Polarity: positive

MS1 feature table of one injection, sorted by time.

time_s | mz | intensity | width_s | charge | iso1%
276 | 811.047 | 1.2e1 | 3 | - | -
277 | 789.136 | 5.3e1 | 4 | - | -
277 | 809.106 | 1.1e1 | 4 | - | -
277 | 102.099 | 6.1e0 | 5 | - | -
278 | 370.219 | 3.5e1 | 3 | - | -
278 | 461.737 | 1.0e1 | 3 | - | -
278 | 370.208 | 3.0e1 | 5 | - | -
278 | 100.512 | 7.1e0 | 5 | - | -
279 | 639.110 | 5.6e1 | 3 | - | -
279 | 141.959 | 3.4e1 | 4 | - | -
280 | 112.020 | 1.7e1 | 13 | - | -
280 | 154.986 | 1.5e1 | 5 | - | -
281 | 538.189 | 5.1e1 | 2 | - | -
281 | 358.126 | 5.0e1 | 3 | - | -
281 | 159.963 | 1.3e1 | 2 | - | -
281 | 593.106 | 3.3e1 | 5 | - | -
281 | 535.108 | 6.1e0 | 3 | - | -
282 | 614.261 | 9.1e0 | 3 | - | -
282 | 111.023 | 3.6e1 | 15 | - | -
283 | 111.990 | 1.5e1 | 7 | - | -
283 | 565.114 | 1.1e1 | 7 | - | -
283 | 100.515 | 9.1e0 | 10 | - | -
283 | 289.972 | 3.3e1 | 3 | - | -
284 | 114.970 | 1.0e1 | 9 | - | -
285 | 130.971 | 4.8e1 | 9 | - | -
285 | 102.091 | 6.1e0 | 4 | - | -
286 | 117.959 | 9.0e0 | 3 | - | -
286 | 158.006 | 1.5e1 | 3 | - | -
286 | 156.969 | 1.0e1 | 12 | - | -
287 | 112.022 | 1.2e1 | 5 | - | -
288 | 112.962 | 1.3e1 | 4 | - | -
288 | 129.042 | 6.1e0 | 4 | - | -
289 | 577.109 | 3.2e1 | 14 | - | -
289 | 114.970 | 9.7e0 | 5 | - | -
290 | 110.021 | 1.3e1 | 23 | - | -
290 | 596.118 | 1.2e1 | 4 | - | -
290 | 113.009 | 5.0e0 | 5 | - | -
290 | 156.969 | 1.0e1 | 12 | - | -
291 | 115.968 | 1.7e1 | 5 | - | -
291 | 1654.189 | 2.3e1 | 3 | - | -
292 | 429.035 | 2.6e1 | 3 | - | -
292 | 679.047 | 3.5e1 | 4 | - | -
292 | 839.083 | 2.8e1 | 2 | - | -
292 | 815.134 | 2.8e1 | 3 | - | -
293 | 165.056 | 2.3e1 | 3 | - | -
293 | 833.118 | 2.0e1 | 3 | - | -
293 | 812.601 | 1.8e1 | 2 | - | -
293 | 745.163 | 1.5e1 | 3 | - | -
293 | 1594.200 | 3.1e1 | 4 | - | -
293 | 914.062 | 8.1e0 | 4 | - | -
293 | 102.016 | 6.1e0 | 4 | - | -
294 | 413.038 | 3.3e1 | 5 | - | -
294 | 827.067 | 2.7e1 | 3 | - | -
294 | 787.144 | 1.3e1 | 5 | - | -
294 | 1572.285 | 1.1e1 | 3 | - | -
294 | 626.231 | 8.1e0 | 3 | - | -
294 | 1595.171 | 2.8e1 | 3 | - | -
294 | 414.043 | 1.8e1 | 4 | - | -
294 | 405.055 | 1.5e1 | 4 | - | -
295 | 158.001 | 1.5e1 | 6 | - | -
295 | 171.993 | 1.3e1 | 5 | - | -
295 | 100.513 | 9.1e0 | 9 | - | -
296 | 112.962 | 9.1e0 | 6 | - | -
296 | 171.147 | 5.1e0 | 3 | - | -
297 | 595.122 | 3.5e1 | 5 | - | -
298 | 112.971 | 1.1e1 | 3 | - | -
298 | 114.975 | 8.1e0 | 3 | - | -
298 | 314.266 | 3.9e1 | 2 | - | -
298 | 111.989 | 1.8e1 | 7 | - | -
299 | 515.110 | 1.8e1 | 3 | - | -
299 | 154.986 | 1.0e1 | 4 | - | -
299 | 187.953 | 6.1e0 | 4 | - | -
299 | 225.073 | 4.9e0 | 4 | - | -
299 | 356.101 | 1.2e1 | 3 | - | -
299 | 325.088 | 1.0e1 | 5 | - | -
299 | 307.091 | 6.1e0 | 4 | - | -
300 | 801.143 | 3.0e1 | 4 | - | -
300 | 117.937 | 9.7e0 | 5 | - | -
300 | 100.509 | 5.1e0 | 4 | - | -
300 | 102.092 | 6.1e0 | 7 | - | -
300 | 142.964 | 6.1e0 | 2 | - | -
301 | 112.017 | 2.2e1 | 12 | - | -
301 | 578.107 | 1.3e1 | 4 | - | -
301 | 114.980 | 1.2e1 | 5 | - | -
302 | 141.960 | 2.9e1 | 4 | - | -
302 | 189.087 | 1.8e1 | 3 | - | -
303 | 577.112 | 4.1e1 | 8 | - | -
303 | 625.194 | 1.6e1 | 2 | - | -
303 | 209.148 | 8.1e0 | 2 | - | -
303 | 641.147 | 4.9e1 | 3 | - | -
304 | 126.964 | 5.1e0 | 3 | - | -
304 | 115.967 | 1.5e1 | 4 | - | -
305 | 609.135 | 3.7e1 | 4 | - | -
305 | 594.227 | 1.6e1 | 7 | - | -
306 | 186.956 | 3.4e1 | 11 | - | -
306 | 579.109 | 1.8e1 | 5 | - | -
307 | 158.002 | 1.1e1 | 4 | - | -
307 | 127.040 | 2.1e1 | 3 | - | -
307 | 171.988 | 1.0e1 | 2 | - | -
307 | 102.098 | 7.1e0 | 5 | - | -
308 | 112.020 | 2.1e1 | 6 | - | -
308 | 177.057 | 1.3e1 | 4 | - | -
308 | 100.514 | 1.0e1 | 4 | - | -
308 | 624.223 | 8.1e0 | 4 | - | -
309 | 141.962 | 4.4e1 | 11 | - | -
309 | 191.138 | 1.1e1 | 3 | - | -
310 | 743.150 | 2.0e1 | 3 | - | -
310 | 115.966 | 1.1e1 | 2 | - | -
310 | 110.020 | 1.4e1 | 9 | - | -
312 | 186.954 | 3.5e1 | 24 | - | -
312 | 799.095 | 5.6e1 | 3 | - | -
312 | 139.025 | 9.1e0 | 3 | - | -
313 | 156.966 | 1.0e1 | 6 | - | -
313 | 550.200 | 3.8e1 | 5 | - | -
313 | 112.018 | 1.9e1 | 4 | - | -
313 | 145.932 | 1.5e1 | 4 | - | -
314 | 117.942 | 8.4e0 | 4 | - | -
314 | 594.238 | 6.1e0 | 4 | - | -
315 | 130.012 | 7.1e0 | 5 | - | -
316 | 105.041 | 1.9e1 | 3 | - | -
316 | 115.968 | 1.7e1 | 4 | - | -
317 | 875.091 | 2.1e1 | 5 | - | -
317 | 391.256 | 7.1e0 | 5 | - | -
317 | 841.063 | 5.1e0 | 4 | - | -
319 | 771.149 | 1.9e1 | 5 | - | -
319 | 772.181 | 1.0e1 | 4 | - | -
319 | 401.152 | 9.1e0 | 6 | - | -
319 | 587.047 | 9.1e0 | 5 | - | -
319 | 149.019 | 7.3e0 | 5 | - | -
319 | 592.009 | 5.0e1 | 4 | - | -
319 | 354.077 | 1.8e1 | 4 | - | -
319 | 1041.082 | 1.6e1 | 3 | - | -
319 | 171.990 | 7.1e0 | 4 | - | -
320 | 215.186 | 3.0e1 | 5 | - | -
320 | 112.019 | 2.1e1 | 3 | - | -
321 | 464.101 | 4.3e1 | 4 | - | -
321 | 860.131 | 2.4e1 | 4 | - | -
322 | 114.975 | 9.4e0 | 5 | - | -
322 | 143.038 | 5.1e0 | 4 | - | -
323 | 145.951 | 1.2e1 | 3 | - | -
323 | 143.964 | 6.1e0 | 4 | - | -
324 | 111.986 | 2.2e1 | 10 | - | -
324 | 110.018 | 1.5e1 | 6 | - | -
324 | 111.518 | 7.1e0 | 2 | - | -
325 | 835.178 | 2.5e1 | 4 | - | -
325 | 171.152 | 7.1e0 | 3 | - | -
325 | 102.016 | 8.3e0 | 13 | - | -
327 | 520.187 | 2.7e1 | 5 | - | -
327 | 112.019 | 2.1e1 | 12 | - | -
327 | 169.978 | 1.2e1 | 3 | - | -
328 | 209.071 | 5.1e0 | 4 | - | -
329 | 111.023 | 4.6e1 | 42 | - | -
329 | 100.514 | 1.2e1 | 9 | - | -
329 | 114.971 | 8.1e0 | 5 | - | -
330 | 114.977 | 1.2e1 | 6 | - | -
330 | 149.033 | 7.2e0 | 5 | - | -
330 | 111.521 | 6.1e0 | 4 | - | -
330 | 159.962 | 1.4e1 | 6 | - | -
330 | 139.023 | 1.1e1 | 5 | - | -
331 | 175.143 | 7.1e0 | 4 | - | -
331 | 137.984 | 4.9e0 | 3 | - | -
331 | 156.965 | 9.9e0 | 4 | - | -
331 | 773.174 | 7.1e0 | 3 | - | -
332 | 515.114 | 3.6e1 | 3 | - | -
332 | 711.126 | 3.3e1 | 4 | - | -
332 | 671.138 | 2.8e1 | 5 | - | -
333 | 115.968 | 1.6e1 | 5 | - | -
333 | 754.196 | 1.5e1 | 4 | - | -
334 | 182.981 | 1.0e1 | 5 | - | -
334 | 102.096 | 7.6e0 | 9 | - | -
335 | 802.155 | 1.3e1 | 4 | - | -
335 | 100.512 | 1.0e1 | 9 | - | -
335 | 102.091 | 1.0e1 | 5 | - | -
336 | 111.526 | 6.1e0 | 5 | - | -
336 | 114.978 | 9.9e0 | 2 | - | -
337 | 139.996 | 6.1e0 | 5 | - | -
338 | 141.963 | 3.9e1 | 18 | - | -
339 | 130.009 | 5.1e0 | 3 | - | -
339 | 102.016 | 1.0e1 | 3 | - | -
341 | 171.998 | 1.3e1 | 4 | - | -
342 | 241.875 | 6.1e0 | 3 | - | -
342 | 182.960 | 5.1e0 | 3 | - | -
343 | 128.955 | 5.6e1 | 60 | - | -
343 | 141.958 | 3.7e1 | 6 | - | -
344 | 139.029 | 7.1e0 | 4 | - | -
344 | 143.950 | 6.1e0 | 4 | - | -
345 | 159.964 | 1.5e1 | 7 | - | -
345 | 115.971 | 1.4e1 | 11 | - | -
345 | 773.175 | 8.1e0 | 7 | - | -
345 | 771.169 | 2.1e1 | 4 | - | -
345 | 236.936 | 1.6e1 | 3 | - | -
345 | 829.137 | 6.1e0 | 4 | - | -
347 | 208.939 | 7.9e0 | 6 | - | -
347 | 138.974 | 5.4e0 | 6 | - | -
348 | 169.972 | 1.0e1 | 5 | - | -
349 | 130.971 | 5.6e1 | 11 | - | -
349 | 102.093 | 5.1e0 | 4 | - | -
350 | 139.985 | 1.0e1 | 4 | - | -
350 | 100.512 | 1.0e1 | 5 | - | -
350 | 659.096 | 7.3e0 | 5 | - | -
